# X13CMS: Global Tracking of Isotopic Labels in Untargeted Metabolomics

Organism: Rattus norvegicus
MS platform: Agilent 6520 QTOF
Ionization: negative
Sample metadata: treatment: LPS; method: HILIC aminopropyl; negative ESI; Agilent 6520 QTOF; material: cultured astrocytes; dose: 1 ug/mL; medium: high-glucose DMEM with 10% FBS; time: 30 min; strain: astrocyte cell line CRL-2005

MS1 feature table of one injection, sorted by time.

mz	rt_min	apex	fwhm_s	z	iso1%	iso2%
896.690	20.22	5.1e3	38	-	-	-
1014.598	20.22	4.4e3	33	-	-	-
1012.606	20.22	3.7e3	38	-	-	-
843.629	20.22	2.3e3	13	-	-	-
1010.615	20.22	2.3e3	20	-	-	-
422.932	20.23	4.8e3	59	-	-	-
1016.585	20.23	3.5e3	28	-	-	-
754.698	20.23	2.7e3	17	-	-	-
600.848	20.23	2.5e3	61	-	-	-
694.729	20.23	2.4e3	12	-	-	-
958.603	20.23	2.2e3	15	-	-	-
496.804	20.25	9.5e3	47	-	-	-
460.896	20.25	4.2e3	57	-	-	-
518.849	20.25	2.9e3	48	-	-	-
725.723	20.25	2.4e3	20	-	-	-
178.048	20.26	4.9e3	53	-	-	-
498.801	20.26	4.5e3	51	-	-	-
700.655	20.26	3.3e3	19	-	-	-
558.754	20.26	2.3e3	32	-	-	-
872.602	20.26	2.3e3	10	-	-	-
873.560	20.26	2.2e3	7	-	-	-
554.762	20.28	9.7e3	44	-	-	-
670.678	20.28	8.6e3	40	-	-	-
438.847	20.28	8.5e3	54	-	-	-
434.850	20.28	8.1e3	55	-	-	-
492.806	20.28	6.4e3	50	-	-	-
732.623	20.28	4.2e3	13	-	-	-
699.657	20.28	3.3e3	26	-	-	-
666.686	20.28	3.2e3	25	-	-	-
757.619	20.28	2.9e3	20	-	-	-
880.519	20.28	2.8e3	10	-	-	-
225.007	20.28	2.7e3	19	-	-	-
552.764	20.29	9.8e3	47	-	-	-
614.717	20.29	5.6e3	42	-	-	-
550.764	20.29	4.9e3	52	-	-	-
903.528	20.29	3.0e3	15	-	-	-
876.521	20.29	2.8e3	11	-	-	-
727.641	20.29	2.8e3	31	-	-	-
902.514	20.31	8.5e3	38	1	33	-
612.719	20.31	8.2e3	44	-	-	-
668.682	20.31	6.7e3	42	-	-	-
844.556	20.31	4.3e3	26	1	68	-
402.942	20.31	4.1e3	14	-	-	-
784.625	20.31	4.0e3	5	-	-	-
440.844	20.31	3.3e3	48	-	-	-
285.092	20.31	3.1e3	8	-	-	-
701.641	20.31	3.0e3	8	-	-	-
847.531	20.31	2.7e3	11	-	-	-
910.487	20.31	2.4e3	6	-	-	-
696.724	20.31	2.4e3	8	-	-	-
1076.424	20.31	2.2e3	8	-	-	-
904.508	20.32	1.1e4	37	1	30	78
728.637	20.32	9.2e3	36	1	36	-
726.654	20.32	5.0e3	8	-	-	-
608.723	20.32	3.4e3	23	-	-	-
758.617	20.32	3.4e3	25	-	-	-
874.538	20.32	2.5e3	22	-	-	-
930.547	20.32	2.2e3	11	-	-	-
610.721	20.34	8.3e3	39	-	-	-
962.468	20.34	4.1e3	34	-	-	-
787.595	20.34	3.9e3	18	-	-	-
458.880	20.34	3.2e3	10	-	-	-
875.521	20.34	3.2e3	23	-	-	-
932.500	20.34	2.8e3	5	-	-	-
698.662	20.34	2.6e3	15	-	-	-
632.720	20.34	2.3e3	31	-	-	-
156.022	20.34	2.2e3	24	-	-	-
672.670	20.36	7.0e3	33	-	-	-
556.758	20.36	5.7e3	45	-	-	-
908.489	20.36	5.2e3	26	-	-	-
759.613	20.36	3.0e3	25	-	-	-
156.968	20.36	2.9e3	15	-	-	-
963.458	20.36	2.9e3	13	-	-	-
788.585	20.37	6.8e3	35	-	-	-
726.641	20.37	5.1e3	44	-	-	-
964.452	20.37	3.8e3	31	-	-	-
847.519	20.37	2.8e3	8	-	-	-
877.480	20.37	2.7e3	10	-	-	-
933.492	20.37	2.6e3	29	1	91	-
584.939	20.37	2.5e3	43	-	-	-
786.591	20.39	6.5e3	38	-	-	-
846.546	20.39	5.8e3	32	-	-	-
174.087	20.39	5.8e3	32	-	-	-
1080.377	20.39	4.0e3	33	-	-	-
674.661	20.39	3.5e3	26	-	-	-
880.493	20.39	3.4e3	7	-	-	-
961.466	20.39	2.5e3	14	-	-	-
785.593	20.39	2.3e3	17	-	-	-
873.542	20.39	2.3e3	8	-	-	-
1138.335	20.40	4.0e3	42	1	55	96
848.513	20.40	3.8e3	10	-	-	-
1078.385	20.40	3.5e3	40	-	-	-
616.714	20.40	2.7e3	53	-	-	-
907.456	20.40	2.5e3	8	-	-	-
647.609	20.40	2.4e3	8	-	-	-
174.930	20.42	4.5e3	86	-	-	-
849.464	20.42	3.5e3	40	-	-	-
884.517	20.42	3.1e3	40	-	-	-
1142.316	20.42	2.9e3	13	-	-	-
966.423	20.42	2.6e3	8	-	-	-
934.478	20.42	2.6e3	9	1	92	-
960.475	20.42	2.6e3	18	-	-	-
881.431	20.42	2.5e3	6	-	-	-
516.813	20.42	2.5e3	8	-	-	-
647.585	20.42	2.3e3	6	-	-	-
602.882	20.42	2.3e3	8	-	-	-
730.629	20.43	7.7e3	39	-	-	-
1020.427	20.43	3.8e3	38	1	55	-
456.846	20.45	3.4e3	48	-	-	-
705.564	20.45	3.1e3	13	-	-	-
1113.276	20.45	2.7e3	41	-	-	-
560.895	20.45	2.6e3	54	-	-	-
551.024	20.45	2.5e3	17	-	-	-
877.464	20.47	3.1e3	37	-	-	-
965.403	20.47	2.5e3	9	-	-	-
290.846	20.48	6.5e3	60	-	-	-
789.491	20.48	4.3e3	8	-	-	-
732.624	20.48	4.3e3	7	-	-	-
819.486	20.48	3.8e3	39	-	-	-
821.477	20.48	3.8e3	40	-	-	-
1022.416	20.48	3.6e3	34	-	-	-
731.547	20.48	3.5e3	14	-	-	-
538.849	20.48	2.7e3	44	-	-	-
967.376	20.48	2.5e3	15	-	-	-
210.063	20.48	2.4e3	24	-	-	-
518.839	20.48	2.3e3	13	-	-	-
294.840	20.50	4.6e3	53	-	-	-
645.609	20.50	4.3e3	31	-	-	-
1136.340	20.50	3.7e3	37	-	-	-
793.470	20.50	3.7e3	9	-	-	-
156.966	20.50	3.3e3	8	-	-	-
1134.347	20.50	2.5e3	15	-	-	-
1076.388	20.50	2.5e3	20	-	-	-
1430.128	20.50	2.3e3	33	-	-	-
938.399	20.50	2.3e3	35	-	-	-
1111.305	20.50	2.2e3	10	-	-	-
1432.123	20.50	2.2e3	27	-	-	-
234.885	20.51	6.2e3	87	-	-	-
350.802	20.51	3.2e3	55	-	-	-
818.482	20.51	3.1e3	41	-	-	-
514.803	20.51	3.1e3	46	-	-	-
102.056	20.51	2.5e3	30	-	-	-
1112.282	20.51	2.5e3	34	-	-	-
1114.273	20.51	2.5e3	26	-	-	-
319.238	20.51	2.2e3	74	-	-	-
1053.323	20.51	2.2e3	35	-	-	-
732.544	20.53	4.6e3	7	-	-	-
703.572	20.53	4.3e3	43	-	-	-
704.565	20.53	4.2e3	26	-	-	-
702.570	20.53	3.9e3	39	-	-	-
878.460	20.53	3.7e3	8	-	-	-
372.848	20.53	3.6e3	60	-	-	-
880.478	20.53	3.4e3	9	-	-	-
1082.366	20.53	3.3e3	23	-	-	-
432.804	20.53	2.5e3	54	-	-	-
883.367	20.53	2.4e3	8	-	-	-
314.890	20.54	8.9e3	53	-	-	-
820.477	20.54	4.3e3	43	-	-	-
879.448	20.54	3.8e3	30	-	-	-
646.598	20.54	3.6e3	12	-	-	-
907.429	20.54	3.5e3	24	-	-	-
156.965	20.54	3.4e3	62	-	-	-
647.599	20.54	2.9e3	20	-	-	-
1142.297	20.54	2.4e3	11	-	-	-
734.620	20.54	2.3e3	8	-	-	-
1024.375	20.56	2.7e3	12	-	-	-
733.543	20.57	4.6e3	30	-	-	-
673.591	20.57	4.5e3	39	-	-	-
851.458	20.57	3.8e3	22	-	-	-
882.518	20.57	3.3e3	26	-	-	-
643.621	20.57	3.2e3	43	-	-	-
272.878	20.57	2.8e3	34	-	-	-
238.968	20.57	2.4e3	64	-	-	-
352.799	20.57	2.2e3	51	-	-	-
516.808	20.57	2.2e3	21	-	-	-
232.888	20.59	5.5e3	83	-	-	-
822.449	20.59	3.6e3	20	-	-	-
909.407	20.59	3.4e3	27	1	89	-
676.572	20.59	3.3e3	7	-	-	-
454.849	20.59	2.6e3	52	-	-	-
911.386	20.59	2.2e3	15	-	-	-
374.845	20.61	4.3e3	52	-	-	-
790.578	20.61	4.1e3	9	-	-	-
675.586	20.61	4.0e3	23	-	-	-
966.380	20.61	3.1e3	7	-	-	-
824.397	20.61	2.9e3	9	-	-	-
490.758	20.61	2.6e3	44	-	-	-
292.843	20.62	8.9e3	52	-	-	-
731.558	20.62	3.2e3	10	-	-	-
296.924	20.62	2.8e3	62	-	-	-
823.473	20.62	2.5e3	10	-	-	-
1084.317	20.62	2.4e3	8	-	-	-
674.582	20.64	4.5e3	44	-	-	-
644.609	20.64	4.3e3	44	-	-	-
676.581	20.64	3.6e3	22	-	-	-
882.375	20.64	3.3e3	14	-	-	-
881.413	20.64	3.1e3	16	-	-	-
848.484	20.64	3.0e3	11	-	-	-
965.382	20.64	2.8e3	20	-	-	-
344.999	20.64	2.7e3	9	-	-	-
967.357	20.64	2.7e3	15	-	-	-
856.384	20.64	2.2e3	10	-	-	-
878.450	20.65	3.5e3	22	-	-	-
823.398	20.65	3.4e3	10	-	-	-
735.537	20.65	2.6e3	6	-	-	-
784.555	20.65	2.5e3	7	-	-	-
562.889	20.65	2.3e3	21	-	-	-
1082.343	20.67	2.6e3	13	-	-	-
911.369	20.67	2.4e3	6	-	-	-
466.718	20.67	2.2e3	50	-	-	-
675.573	20.68	3.8e3	8	-	-	-
851.437	20.68	2.8e3	15	-	-	-
646.573	20.70	3.7e3	11	-	-	-
852.397	20.70	3.6e3	12	1	65	-
703.564	20.70	3.5e3	12	-	-	-
705.538	20.72	3.0e3	9	-	-	-
1084.284	20.72	2.3e3	8	-	-	-
651.519	20.73	3.4e3	91	-	-	-
704.551	20.73	3.3e3	14	-	-	-
1026.264	20.73	2.9e3	83	-	-	-
738.456	20.75	5.1e3	93	-	-	-
784.510	20.75	2.9e3	37	-	-	-
263.043	20.75	2.5e3	6	-	-	-
617.548	20.76	4.3e3	92	-	-	-
706.484	20.76	4.2e3	75	-	-	-
971.293	20.76	2.6e3	71	-	-	-
649.522	20.78	6.6e3	92	-	-	-
790.437	20.78	6.5e3	92	-	-	-
850.429	20.78	3.0e3	19	-	-	-
853.381	20.78	2.9e3	71	-	-	-
880.434	20.78	2.7e3	7	-	-	-
969.306	20.78	2.6e3	68	-	-	-
793.441	20.79	5.6e3	42	-	-	-
250.833	20.79	3.4e3	81	-	-	-
881.388	20.79	2.9e3	18	-	-	-
974.286	20.79	2.3e3	92	-	-	-
911.360	20.79	2.3e3	11	-	-	-
883.358	20.81	3.7e3	64	-	-	-
378.901	20.81	2.8e3	8	-	-	-
821.452	20.81	2.8e3	25	-	-	-
677.504	20.82	5.1e3	92	-	-	-
882.359	20.82	3.5e3	53	-	-	-
825.398	20.82	3.3e3	63	1	82	50
914.332	20.82	2.8e3	87	-	-	-
824.400	20.84	3.7e3	72	-	-	-
823.411	20.84	3.6e3	8	-	-	-
1028.252	20.84	3.6e3	91	-	-	-
765.438	20.87	3.9e3	74	-	-	-
856.371	20.87	2.7e3	86	-	-	-
768.434	20.87	2.3e3	76	-	-	-
912.337	20.89	3.6e3	82	-	-	-
797.420	20.89	3.2e3	83	-	-	-
852.380	20.90	4.3e3	76	-	-	-
587.570	20.90	2.6e3	94	-	-	-
709.479	20.92	3.1e3	87	-	-	-
248.836	20.92	2.8e3	81	-	-	-
911.346	20.92	2.3e3	24	-	-	-
734.465	20.93	5.1e3	85	-	-	-
970.293	20.93	4.6e3	93	-	-	-
854.374	20.93	4.5e3	89	-	-	-
972.287	20.93	4.0e3	90	-	-	-
272.875	20.93	2.4e3	47	-	-	-
707.482	20.95	4.1e3	94	-	-	-
823.404	20.95	3.6e3	55	-	-	-
325.998	20.95	2.2e3	38	-	-	-
134.899	20.97	4.5e3	107	-	-	-
646.532	20.98	3.8e3	81	-	-	-
175.041	20.98	2.3e3	113	-	-	-
766.436	21.00	4.1e3	73	-	-	-
739.457	21.00	2.5e3	83	-	-	-
691.605	21.00	2.5e3	47	-	-	-
913.335	21.00	2.3e3	52	-	-	-
968.303	21.01	3.9e3	78	-	-	-
851.414	21.01	2.4e3	15	-	-	-
350.041	21.01	2.3e3	33	-	-	-
1030.246	21.03	3.3e3	88	-	-	-
884.354	21.03	2.9e3	66	-	-	-
393.825	21.04	3.9e3	39	-	-	-
841.498	21.04	3.6e3	52	-	-	-
74.962	21.04	3.6e3	125	-	-	-
855.374	21.04	2.2e3	48	-	-	-
685.053	21.04	2.2e3	34	-	-	-
795.427	21.06	5.0e3	91	-	-	-
623.100	21.06	2.7e3	39	-	-	-
763.442	21.06	2.4e3	77	-	-	-
653.077	21.06	2.3e3	40	-	-	-
221.948	21.08	5.1e3	41	-	-	-
337.864	21.08	4.2e3	38	-	-	-
685.612	21.08	3.7e3	40	-	-	-
451.783	21.08	3.6e3	39	-	-	-
624.098	21.08	3.0e3	40	-	-	-
515.733	21.08	2.9e3	45	-	-	-
243.994	21.08	2.8e3	29	-	-	-
869.473	21.08	2.3e3	46	-	-	-
571.693	21.09	4.5e3	38	-	-	-
397.820	21.09	3.8e3	38	-	-	-
839.502	21.09	3.1e3	54	-	-	-
633.646	21.09	2.9e3	41	-	-	-
711.036	21.09	2.9e3	44	-	-	-
268.039	21.09	2.8e3	34	-	-	-
822.410	21.09	2.8e3	47	-	-	-
714.031	21.09	2.8e3	40	-	-	-
626.095	21.09	2.7e3	41	-	-	-
682.056	21.09	2.5e3	38	-	-	-
453.780	21.11	6.4e3	38	-	-	-
627.655	21.11	5.6e3	38	-	-	-
737.458	21.11	4.6e3	84	-	-	-
569.697	21.11	3.9e3	37	-	-	-
625.096	21.11	3.2e3	40	-	-	-
767.435	21.11	3.1e3	73	-	-	-
263.049	21.11	3.1e3	25	-	-	-
770.991	21.11	2.6e3	38	-	-	-
654.075	21.11	2.3e3	45	-	-	-
219.951	21.12	7.3e3	38	-	-	-
687.610	21.12	5.0e3	41	-	-	-
573.691	21.12	2.8e3	38	-	-	-
769.994	21.12	2.4e3	41	-	-	-
339.862	21.12	2.4e3	33	-	-	-
858.927	21.12	2.2e3	37	1	85	63
799.969	21.12	2.2e3	44	-	-	-
861.484	21.14	8.0e3	41	-	-	-
865.479	21.14	7.4e3	42	-	-	-
513.736	21.14	5.7e3	41	-	-	-
631.649	21.14	4.9e3	38	-	-	-
689.607	21.14	4.2e3	42	-	-	-
683.055	21.14	3.0e3	35	-	-	-
684.053	21.14	2.8e3	37	-	-	-
291.207	21.14	2.8e3	49	-	-	-
509.742	21.14	2.7e3	40	-	-	-
745.568	21.14	2.6e3	36	-	-	-
747.565	21.14	2.5e3	38	-	-	-
655.074	21.14	2.3e3	37	-	-	-
74.025	21.15	9.7e3	44	-	-	-
863.481	21.15	9.1e3	39	-	-	-
511.738	21.15	6.0e3	38	-	-	-
395.822	21.15	5.7e3	38	-	-	-
713.032	21.15	3.8e3	44	-	-	-
843.495	21.15	3.0e3	46	-	-	-
712.034	21.17	3.6e3	39	-	-	-
335.867	21.17	3.3e3	39	-	-	-
857.927	21.17	2.4e3	38	-	-	-
457.775	21.17	2.4e3	42	-	-	-
629.652	21.18	6.9e3	39	-	-	-
279.906	21.18	5.1e3	39	-	-	-
867.476	21.18	4.7e3	41	-	-	-
888.904	21.18	2.3e3	41	-	-	-
455.778	21.20	5.0e3	40	-	-	-
859.487	21.20	4.5e3	43	-	-	-
887.906	21.20	2.2e3	44	-	-	-
277.909	21.22	5.6e3	36	-	-	-
764.440	21.23	3.5e3	72	-	-	-
650.520	21.26	5.4e3	89	-	-	-
263.050	21.26	2.9e3	14	-	-	-
318.929	21.26	2.6e3	23	-	-	-
850.391	21.26	2.3e3	57	-	-	-
98.967	21.30	3.9e3	130	-	-	-
320.945	21.30	2.3e3	7	-	-	-
736.460	21.31	6.9e3	97	-	-	-
798.412	21.34	1.0e4	101	-	-	-
788.475	21.34	2.3e3	12	-	-	-
674.516	21.36	3.6e3	54	-	-	-
619.543	21.39	7.6e3	91	-	-	-
648.524	21.40	6.7e3	90	-	-	-
539.135	21.40	3.4e3	41	-	-	-
740.454	21.40	2.7e3	93	-	-	-
675.520	21.40	2.3e3	45	-	-	-
621.540	21.42	4.9e3	91	-	-	-
850.389	21.45	2.4e3	8	1	76	-
679.500	21.48	4.0e3	93	-	-	-
676.506	21.50	7.3e3	95	-	-	-
591.562	21.50	5.9e3	92	-	-	-
680.498	21.50	5.8e3	93	-	-	-
802.409	21.50	2.4e3	97	-	-	-
616.549	21.51	5.8e3	98	-	-	-
647.527	21.53	5.6e3	92	-	-	-
800.410	21.53	5.1e3	101	-	-	-
708.480	21.53	3.9e3	93	-	-	-
624.537	21.53	3.1e3	98	-	-	-
132.919	21.53	3.0e3	104	-	-	-
590.564	21.55	7.4e3	90	-	-	-
589.566	21.58	6.6e3	91	-	-	-
131.045	21.58	4.1e3	54	-	-	-
593.560	21.58	2.6e3	91	-	-	-
332.749	21.58	2.3e3	66	-	-	-
588.568	21.59	4.5e3	94	-	-	-
592.561	21.59	4.2e3	94	-	-	-
678.501	21.61	8.9e3	94	-	-	-
566.578	21.61	4.9e3	104	-	-	-
498.635	21.62	7.8e3	95	-	-	-
786.505	21.62	3.4e3	44	-	-	-
556.594	21.64	5.3e3	104	-	-	-
622.539	21.65	6.7e3	97	-	-	-
682.497	21.67	2.8e3	98	-	-	-
782.512	21.67	2.6e3	88	-	-	-
156.965	21.68	2.2e3	23	-	-	-
499.665	21.68	2.2e3	50	-	-	-
501.636	21.70	3.5e3	84	-	-	-
330.751	21.72	9.2e3	98	-	-	-
788.483	21.72	2.9e3	51	-	-	-
791.467	21.73	5.8e3	106	-	-	-
